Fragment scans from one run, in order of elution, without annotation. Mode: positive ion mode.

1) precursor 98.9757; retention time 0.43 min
above 70% of base peak: 98.9761.

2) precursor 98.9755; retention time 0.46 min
above 70% of base peak: 98.9759.

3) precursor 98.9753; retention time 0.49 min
above 70% of base peak: 98.9755. below 10%: 89.2316.

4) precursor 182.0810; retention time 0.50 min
above 70% of base peak: 136.0753 165.0566 182.0830. 30-70%: 141.9570 159.9693. 10-30%: 97.9668 98.9749 113.9644 166.0577. below 10%: 119.0458 121.0688 123.0415 127.0682 144.9829 158.0142 164.9420 165.0896 167.0126.

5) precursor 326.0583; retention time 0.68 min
above 70% of base peak: 326.0572. 10-30%: 76.0208 130.0482 142.0219 163.0588 164.9879 167.0155 181.0617 204.9749 211.0411 220.9405 265.0198 265.0658 282.0256 318.0515. below 10%: 98.9778 187.0022 201.0213.

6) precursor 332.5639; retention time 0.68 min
above 70% of base peak: 136.0612. 30-70%: 97.0300 123.0537. 10-30%: 84.0469 106.0255 158.9996 192.0154 198.9928 211.0631 221.0332 224.9785 231.0412 245.0610 252.9733 254.0028 290.0137 296.8953 330.0618.

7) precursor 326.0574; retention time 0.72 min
above 70% of base peak: 326.0569. 10-30%: 84.0427 229.0470 257.0766. below 10%: 136.0177 175.0426 178.0414 181.0625 217.9876 235.0134 268.0988 281.0416 285.0359 298.9962 300.0540 310.0443 317.0120 320.9805.

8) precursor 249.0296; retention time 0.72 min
above 70% of base peak: 136.0604 207.0179. 30-70%: 189.0057. 10-30%: 161.0070 173.9888 179.0207 190.0128 196.0024 208.0248 209.0365 221.0294 222.0361. below 10%: 102.9703 116.9850 134.9991 201.9896 205.0087 206.9868.

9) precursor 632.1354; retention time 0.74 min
above 70% of base peak: 613.1625. 30-70%: 177.0352 231.0407 312.0446 346.0483 355.0713 379.0127 484.1144 614.1622. 10-30%: 130.0507 205.0901 318.0425 345.0244 363.0522 395.9869 396.0166 411.0842 506.0768.

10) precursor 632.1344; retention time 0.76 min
above 70% of base peak: 613.1585. 30-70%: 231.0423 362.0446 506.1030. 10-30%: 170.9933 177.0331 235.0220 333.8324 346.0174 355.0768 356.0835 388.9442 393.0167 402.9658 403.0278 433.0500 477.9981 577.0712.

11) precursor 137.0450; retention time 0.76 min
above 70% of base peak: 137.0439. 10-30%: 119.0377 134.0279. below 10%: 98.0207 118.9416 126.0268.

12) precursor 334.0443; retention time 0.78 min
above 70% of base peak: 334.0445. 10-30%: 76.0374 123.0556 130.0540 136.0641 142.9996 149.0616 170.0211 189.0111 227.1793 231.0438 270.9848 274.0013 279.8908 281.0514 295.9831 297.0294 305.0693.

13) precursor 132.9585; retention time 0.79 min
above 70% of base peak: 86.0960. 30-70%: 132.9585. below 10%: 102.9661 116.9290 121.9965 130.9995.

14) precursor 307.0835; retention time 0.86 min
above 70% of base peak: 84.0435 130.0465 307.0828. 30-70%: 207.0172. 10-30%: 85.0477 124.0412 142.0388 167.0299 179.0452 181.0619 185.0440 208.0834 231.0434 236.0295 243.0458 243.0645 245.0454 276.0567.

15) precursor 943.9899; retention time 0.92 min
above 70% of base peak: 943.9985. below 10%: 115.0340 156.0439 159.0265 201.0534 278.1111 385.1152 472.3672 582.7964 703.9988 763.0621 773.9276 775.7982 785.9031 789.2713 798.5226 811.9294 843.3389.

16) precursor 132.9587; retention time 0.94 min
above 70% of base peak: 95.9874 103.9971 125.9587 132.9603. 30-70%: 88.0138. 10-30%: 90.9013.

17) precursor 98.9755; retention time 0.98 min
above 70% of base peak: 98.9750. below 10%: 90.9496.

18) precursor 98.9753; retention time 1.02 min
above 70% of base peak: 98.9749.

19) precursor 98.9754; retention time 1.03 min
above 70% of base peak: 98.9754. below 10%: 89.0013.

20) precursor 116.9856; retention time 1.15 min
above 70% of base peak: 98.9761.

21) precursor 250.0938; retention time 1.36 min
above 70% of base peak: 136.0619 189.0046 207.0173. 30-70%: 98.9747 250.0945. 10-30%: 104.9741 108.9621 119.8854 134.9987 142.9981 143.0164 146.9983 161.0177 177.0089 188.9776 203.9677 225.0273 228.0337.

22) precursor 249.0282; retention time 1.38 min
above 70% of base peak: 136.0610. 30-70%: 98.9742 189.0063 207.0198. 10-30%: 101.9975 110.0304 128.9850 140.0742 143.0019 144.9542 146.9943 156.9821 159.0027 161.0134 168.9252 185.9639 201.0105 208.9743.

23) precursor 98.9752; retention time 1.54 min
above 70% of base peak: 98.9752. below 10%: 97.9677.

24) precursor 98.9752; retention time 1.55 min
above 70% of base peak: 98.9757. below 10%: 97.9686 98.9093 99.3629.

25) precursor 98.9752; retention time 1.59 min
above 70% of base peak: 98.9751. below 10%: 99.0459.

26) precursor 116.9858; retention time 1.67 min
above 70% of base peak: 98.9766. 30-70%: 116.9851. 10-30%: 98.0675. below 10%: 98.9523.

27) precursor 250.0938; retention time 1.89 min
above 70% of base peak: 136.0607. 30-70%: 207.0189 250.0938. 10-30%: 189.0119. below 10%: 98.9781 116.9881 120.0771 137.0618 138.9842 158.9695 159.0070 159.0391 183.0154 185.9281 191.0019 191.0199 191.9734 221.9869.

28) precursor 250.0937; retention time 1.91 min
above 70% of base peak: 136.0606 207.0178 250.0935. 10-30%: 137.0639 161.0149 167.9296 189.0092 208.0171 225.0373 228.9429. below 10%: 98.9693 153.9746 164.9658 177.0107 178.0769 183.0177 204.9798 245.9532.

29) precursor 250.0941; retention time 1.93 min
above 70% of base peak: 136.0616 250.0914. 30-70%: 98.9749. 10-30%: 149.0139 161.0100 188.9439 189.0066 207.0223 228.9455. below 10%: 119.0380 128.9666 130.9944 162.0754 162.9727 173.9784 191.9563 208.1667 225.9713.

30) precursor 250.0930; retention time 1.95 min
above 70% of base peak: 136.0615 250.0939. 30-70%: 207.0231. 10-30%: 186.9689 189.0071 191.0223 228.9416. below 10%: 115.0054 116.9673 137.0640 142.9505 171.0667 191.0546 210.9335 213.0952 223.0513 233.9604 237.2254.

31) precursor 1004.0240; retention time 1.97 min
above 70% of base peak: 943.9832 944.0206. 10-30%: 83.0214 86.0986 152.9710 423.0597 579.2034 697.3178 721.7775 759.7623 776.2731 790.0079 838.8113 881.5796 922.0107 968.1369. below 10%: 134.9999 615.0593.

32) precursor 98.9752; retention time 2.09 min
above 70% of base peak: 98.9757. below 10%: 80.9750.

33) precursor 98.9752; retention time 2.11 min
above 70% of base peak: 98.9751. below 10%: 97.9689.

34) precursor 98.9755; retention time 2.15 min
above 70% of base peak: 98.9753.

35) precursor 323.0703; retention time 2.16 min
above 70% of base peak: 130.0501. 30-70%: 84.0431 323.0716. 10-30%: 76.0221 116.9654 131.0451 140.0568 142.0309 142.0468 157.0721 162.0205 168.0375 168.1051 177.0358 179.0496 259.0436 261.1053 308.1063.

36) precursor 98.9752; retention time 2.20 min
above 70% of base peak: 98.9750. below 10%: 97.9704.

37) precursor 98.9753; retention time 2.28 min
above 70% of base peak: 98.9752. below 10%: 98.0608.

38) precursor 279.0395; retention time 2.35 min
above 70% of base peak: 177.0083 237.0260. 30-70%: 116.9865 158.9986 195.0194 207.0173. 10-30%: 147.0771 149.0219 151.9703 189.0014 191.0903 204.9967 209.0364 214.8935 234.9888 239.0301 255.0331 260.9291.

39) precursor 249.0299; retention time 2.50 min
above 70% of base peak: 207.0166. 10-30%: 98.9740 136.0642 189.0051 222.9396. below 10%: 88.0320 146.9989 158.0111 161.0166 163.0119 165.0080 170.9582 177.0327 178.0016 180.9801 206.9925 225.0243 231.0286.

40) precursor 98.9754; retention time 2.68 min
above 70% of base peak: 98.9762. below 10%: 80.9717.

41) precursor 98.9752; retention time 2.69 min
above 70% of base peak: 98.9747. below 10%: 98.9466 99.0995.

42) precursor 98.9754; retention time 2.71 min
above 70% of base peak: 98.9747. below 10%: 81.9605.

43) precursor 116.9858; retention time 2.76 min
above 70% of base peak: 98.9745. below 10%: 78.9517 107.0201.

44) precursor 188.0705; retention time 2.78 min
above 70% of base peak: 188.0728. 30-70%: 98.9746 144.0821 146.0612. 10-30%: 100.9908 116.9831 118.0660 134.9778 141.0065 143.0740 145.0899 147.0551 170.0643 183.0201. below 10%: 105.0004 128.0731 161.0157 164.9994.

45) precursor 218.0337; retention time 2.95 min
above 70% of base peak: 98.9755 177.0076 195.0180. 30-70%: 116.9868 158.9969. 10-30%: 100.9903 124.9283 133.9658 134.9919 156.9694 173.9793 176.0282 195.1041 196.0295 198.9829 214.9859. below 10%: 175.9521 192.9762.

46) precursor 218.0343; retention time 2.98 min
above 70% of base peak: 98.9765 158.9942 195.0166. 30-70%: 116.9847 177.0074. 10-30%: 99.9833 134.9971 153.0115 156.9839 174.9880 175.9736 176.0248 218.0365. below 10%: 117.9941 123.0752 163.0040 193.9986 207.0687.

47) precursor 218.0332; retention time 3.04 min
above 70% of base peak: 177.0088. 30-70%: 98.9742 116.9859 195.0163. 10-30%: 158.0109 158.9934 174.9878 193.9849 194.9871. below 10%: 117.9917 119.0032 148.9802 173.9838 178.0159 191.0253 191.9943 198.9864 208.9309.

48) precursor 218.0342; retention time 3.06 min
above 70% of base peak: 177.0100 195.0163. 30-70%: 134.9963 158.9991. 10-30%: 98.9766 116.9921 132.9636 150.9759 156.9725 158.0130 173.9859 177.0921 186.0799. below 10%: 128.9855 134.9549 165.0057 174.9859 193.9757.

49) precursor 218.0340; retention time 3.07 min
above 70% of base peak: 98.9740 158.9967 177.0056 195.0180. 10-30%: 116.9883 147.9809 155.9513 165.0038 180.9788 191.9907 194.9935. below 10%: 116.9687 149.0109 172.9591 198.9715 199.0285 209.0310 213.0285.

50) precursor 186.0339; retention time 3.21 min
above 70% of base peak: 98.9750. 30-70%: 139.9997 163.0186. 10-30%: 116.9826 124.0205 125.0212 125.1350 130.1018 158.0134 162.0314 162.9908 176.0289 180.9988 181.0326. below 10%: 110.9743 134.9951 142.9694 144.9902.

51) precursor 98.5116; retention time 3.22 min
above 70% of base peak: 87.0053 96.0088.

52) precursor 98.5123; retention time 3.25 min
above 70% of base peak: 87.0037. 30-70%: 77.9987 89.9904 96.0087 97.0008. 10-30%: 86.0070 87.1112.

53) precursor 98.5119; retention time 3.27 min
above 70% of base peak: 87.0051. 30-70%: 96.0085. 10-30%: 95.0077.

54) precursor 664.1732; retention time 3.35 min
above 70% of base peak: 664.1738. 30-70%: 566.2029. 10-30%: 177.0346 293.1129 437.1469 444.9207 500.0094 535.1243 567.1949 604.8586. below 10%: 83.0224 131.0425 204.0416 205.0627 345.3623 357.0891 400.4670 413.0219.

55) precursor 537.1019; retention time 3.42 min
above 70% of base peak: 136.0607 537.1024. 30-70%: 428.0305. 10-30%: 82.0192 155.0909 159.0508 246.0975 250.9901 335.0896 337.0085 408.1768 424.4529 432.4087 437.1484 445.4342 472.4254 496.9200 508.0130.

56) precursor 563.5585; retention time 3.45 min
above 70% of base peak: 136.0627 428.0345. 30-70%: 508.0044 563.5554. 10-30%: 86.0614 222.0014 224.0665 314.0361 378.0453 395.0124 419.0966 443.6592 461.9469 464.9053 499.9693 507.5063 530.4484 532.1017.

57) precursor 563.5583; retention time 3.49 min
above 70% of base peak: 136.0624. 30-70%: 428.0350 507.9962 563.5555. 10-30%: 107.0475 175.0526 210.9610 247.1007 314.0343 376.0197 393.9989 395.0103 395.0444 412.0236 429.0479 472.5445 509.8866 551.2632.

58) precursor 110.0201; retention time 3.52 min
above 70% of base peak: 87.0029. 30-70%: 96.0078 99.0111. 10-30%: 77.9976 86.0022 97.0054 98.0063 98.9934 105.0139.

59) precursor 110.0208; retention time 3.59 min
above 70% of base peak: 77.9989 87.0054 99.0120. 30-70%: 79.9970 86.0076 86.0254 96.0103. 10-30%: 100.1342.

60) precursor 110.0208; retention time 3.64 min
above 70% of base peak: 87.0039. 10-30%: 77.9990 86.9218 88.0222 105.1060. below 10%: 99.0871 99.9500.

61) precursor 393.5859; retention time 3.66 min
above 70% of base peak: 136.0610. 30-70%: 348.0722. 10-30%: 137.0669 243.0858. below 10%: 97.0271 119.0336 120.0791 152.9766 178.0717 198.1050 201.0662 244.0898 257.0965 330.0590 337.6530 341.1359 348.0388 359.1344.

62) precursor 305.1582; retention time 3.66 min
above 70% of base peak: 305.1580. 10-30%: 136.0628 200.1141 259.0015 303.1001. below 10%: 139.0874 159.0887 199.0962 201.1255 218.0656 218.1506 218.9505 224.0800 228.1105 231.0607 234.8761 277.9857 284.0228.

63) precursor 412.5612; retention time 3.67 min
above 70% of base peak: 136.0615. 30-70%: 348.0698. 10-30%: 120.0760 137.0626 231.0138 264.0393 271.1610 379.4445 410.2673. below 10%: 166.9115 172.9433 182.0600 187.1080 220.1016 228.1184 244.0909 365.0868 382.9391.

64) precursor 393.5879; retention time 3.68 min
above 70% of base peak: 136.0619. 10-30%: 172.0903 198.0681 243.0913 348.0717. below 10%: 97.0288 110.0653 119.0396 159.0937 176.0453 204.0876 244.0716 310.9772 334.1507 341.1252 359.1370 362.0360 364.0477.

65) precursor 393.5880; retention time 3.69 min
above 70% of base peak: 136.0612. 30-70%: 348.0723. 10-30%: 279.1603 344.9831 359.1320 372.1823. below 10%: 137.0506 172.9913 195.0299 199.0733 209.9222 243.0892 280.9453 295.0004 298.1145 334.0995 341.1234 391.2047.

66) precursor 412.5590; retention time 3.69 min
above 70% of base peak: 136.0618. 10-30%: 156.9212 190.9593 226.1918 256.1595 291.2020 348.0652 379.0174. below 10%: 110.0720 185.1273 234.9063 249.0535 323.0360 336.6834 346.2782 390.2239 410.1073 410.2060.

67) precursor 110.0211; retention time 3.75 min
above 70% of base peak: 87.0033 96.0070 99.0097. 30-70%: 77.0017 77.9986 82.9938 86.0089 98.0158.

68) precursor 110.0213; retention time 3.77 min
above 70% of base peak: 87.0047. 30-70%: 99.0138. 10-30%: 77.9978 82.9959 86.0045 96.0106.

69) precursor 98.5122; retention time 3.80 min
above 70% of base peak: 87.0042. 30-70%: 96.0094. 10-30%: 77.9987 86.0087. below 10%: 88.1119.

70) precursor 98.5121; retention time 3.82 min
above 70% of base peak: 87.0040. 10-30%: 86.0047 97.0111. below 10%: 86.0269.

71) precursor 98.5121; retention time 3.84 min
above 70% of base peak: 87.0026. 10-30%: 74.9402 78.0007 82.9965 86.0050 90.9474 96.0076. below 10%: 95.9934.

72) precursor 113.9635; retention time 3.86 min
above 70% of base peak: 113.9631. 10-30%: 90.9485. below 10%: 100.9443 104.0116 109.9608.

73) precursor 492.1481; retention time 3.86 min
above 70% of base peak: 339.0538 492.1489. 30-70%: 145.0613 210.0155 474.1326. 10-30%: 113.0431 128.0885 167.0518 179.0511 275.1173 345.0655 358.0124 462.4976 476.1369. below 10%: 99.0520 133.1027 320.0088 324.9708.

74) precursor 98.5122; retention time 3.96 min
above 70% of base peak: 87.0044 90.9484 96.0120. 10-30%: 87.0706.

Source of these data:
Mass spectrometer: maXis
Study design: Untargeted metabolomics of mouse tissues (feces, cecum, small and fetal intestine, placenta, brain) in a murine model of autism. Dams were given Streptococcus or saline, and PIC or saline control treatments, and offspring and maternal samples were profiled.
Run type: pooled QC
Title: CalTech murine model autism study
Repository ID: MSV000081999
